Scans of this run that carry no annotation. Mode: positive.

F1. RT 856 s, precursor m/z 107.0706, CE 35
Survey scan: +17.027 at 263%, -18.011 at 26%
Major	53.024 / 91.131

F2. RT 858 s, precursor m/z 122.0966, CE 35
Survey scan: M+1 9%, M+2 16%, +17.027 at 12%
Major	122.097
Minor	79.055

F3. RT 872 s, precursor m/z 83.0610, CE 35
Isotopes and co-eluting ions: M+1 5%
Major	83.061
Minor	53.308 / 57.367

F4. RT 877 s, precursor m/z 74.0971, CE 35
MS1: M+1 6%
Major	74.097
Minor	74.061

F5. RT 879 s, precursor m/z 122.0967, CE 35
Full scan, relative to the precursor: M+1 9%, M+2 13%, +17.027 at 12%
Major	122.097
Minor	79.055 / 107.073

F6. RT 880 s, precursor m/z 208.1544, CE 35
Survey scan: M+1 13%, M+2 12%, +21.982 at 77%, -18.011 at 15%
Major	101.061 / 146.119 / 208.156
Moderate	73.066 / 190.161 / 191.945

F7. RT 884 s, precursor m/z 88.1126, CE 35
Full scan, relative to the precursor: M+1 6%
Major	70.066 / 88.113
Minor	56.522 / 69.120 / 76.659

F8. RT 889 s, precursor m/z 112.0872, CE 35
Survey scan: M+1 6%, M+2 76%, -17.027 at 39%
Major	95.061

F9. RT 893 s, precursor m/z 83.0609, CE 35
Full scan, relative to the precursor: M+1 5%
Major	83.061
Minor	62.361 / 66.920 / 78.691

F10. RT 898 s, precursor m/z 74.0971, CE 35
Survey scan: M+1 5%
Major	74.097
Minor	74.061

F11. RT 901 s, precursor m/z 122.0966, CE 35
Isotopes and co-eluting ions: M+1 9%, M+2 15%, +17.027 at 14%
Major	122.097
Minor	79.055

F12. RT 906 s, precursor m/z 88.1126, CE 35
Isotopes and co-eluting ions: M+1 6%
Major	70.066 / 88.113
Minor	57.465 / 64.164 / 66.181 / 77.423

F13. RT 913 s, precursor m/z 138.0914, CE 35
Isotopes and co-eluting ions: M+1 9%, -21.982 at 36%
Major	138.091
Minor	50.291 / 121.089

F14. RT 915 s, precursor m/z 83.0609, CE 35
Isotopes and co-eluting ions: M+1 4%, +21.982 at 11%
Major	83.061
Minor	51.708 / 57.268 / 57.961 / 60.015 / 64.699 / 77.790

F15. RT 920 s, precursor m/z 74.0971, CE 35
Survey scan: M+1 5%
Major	74.097
Minor	74.061

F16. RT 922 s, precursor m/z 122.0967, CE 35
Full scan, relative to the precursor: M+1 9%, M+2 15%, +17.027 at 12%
Major	122.097
Minor	79.055

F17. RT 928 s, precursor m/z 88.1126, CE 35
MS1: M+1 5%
Major	70.066 / 88.113
Minor	56.075

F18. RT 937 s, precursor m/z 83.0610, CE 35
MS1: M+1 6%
Major	83.061
Minor	53.434 / 55.966 / 60.487 / 65.421 / 67.876 / 68.604

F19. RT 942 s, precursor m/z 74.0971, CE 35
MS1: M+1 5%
Major	74.097
Minor	74.061

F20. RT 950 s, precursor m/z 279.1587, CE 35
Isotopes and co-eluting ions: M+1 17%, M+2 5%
Major	149.024
Minor	91.132

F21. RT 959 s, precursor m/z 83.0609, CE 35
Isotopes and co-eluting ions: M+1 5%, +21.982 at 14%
Major	83.061
Minor	53.321 / 54.056 / 61.503 / 62.547

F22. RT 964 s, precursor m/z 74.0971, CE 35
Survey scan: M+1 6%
Major	74.097
Minor	74.061

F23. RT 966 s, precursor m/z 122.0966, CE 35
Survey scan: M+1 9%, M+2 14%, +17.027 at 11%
Major	122.097
Minor	79.055

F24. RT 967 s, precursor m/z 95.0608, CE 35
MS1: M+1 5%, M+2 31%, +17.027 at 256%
Major	95.061
Moderate	68.050
Minor	50.939 / 64.880

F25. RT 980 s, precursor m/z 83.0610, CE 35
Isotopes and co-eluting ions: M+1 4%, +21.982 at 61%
Major	83.061
Minor	56.507 / 63.772 / 63.912 / 64.376 / 68.944

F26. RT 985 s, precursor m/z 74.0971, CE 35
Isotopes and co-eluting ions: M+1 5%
Major	74.097
Minor	74.061

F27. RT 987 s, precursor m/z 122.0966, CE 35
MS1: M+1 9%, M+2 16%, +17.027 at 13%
Major	122.097
Minor	79.055

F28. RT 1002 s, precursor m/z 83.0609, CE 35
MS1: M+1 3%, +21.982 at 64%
Major	83.061
Minor	50.478 / 55.333 / 60.457

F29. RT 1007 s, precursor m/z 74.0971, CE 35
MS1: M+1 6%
Major	74.097
Minor	74.061

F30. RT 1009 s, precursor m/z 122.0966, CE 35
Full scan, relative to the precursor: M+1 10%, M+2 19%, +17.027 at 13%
Major	122.097
Minor	79.055

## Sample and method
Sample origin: Mus musculus
MS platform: Thermo Q Exactive Orbitrap
Preparation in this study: Cells rinsed in ice-cold ammonium acetate, extracted with 80% methanol, dried, resuspended in water/acetonitrile; ZIC-pHILIC HILIC column, Q-Exactive, polarity switching, MS1 resolution 70,000.
Treatment: IL-2 and IL-15 stimulation
Material: primary NK cells from spleen
Title: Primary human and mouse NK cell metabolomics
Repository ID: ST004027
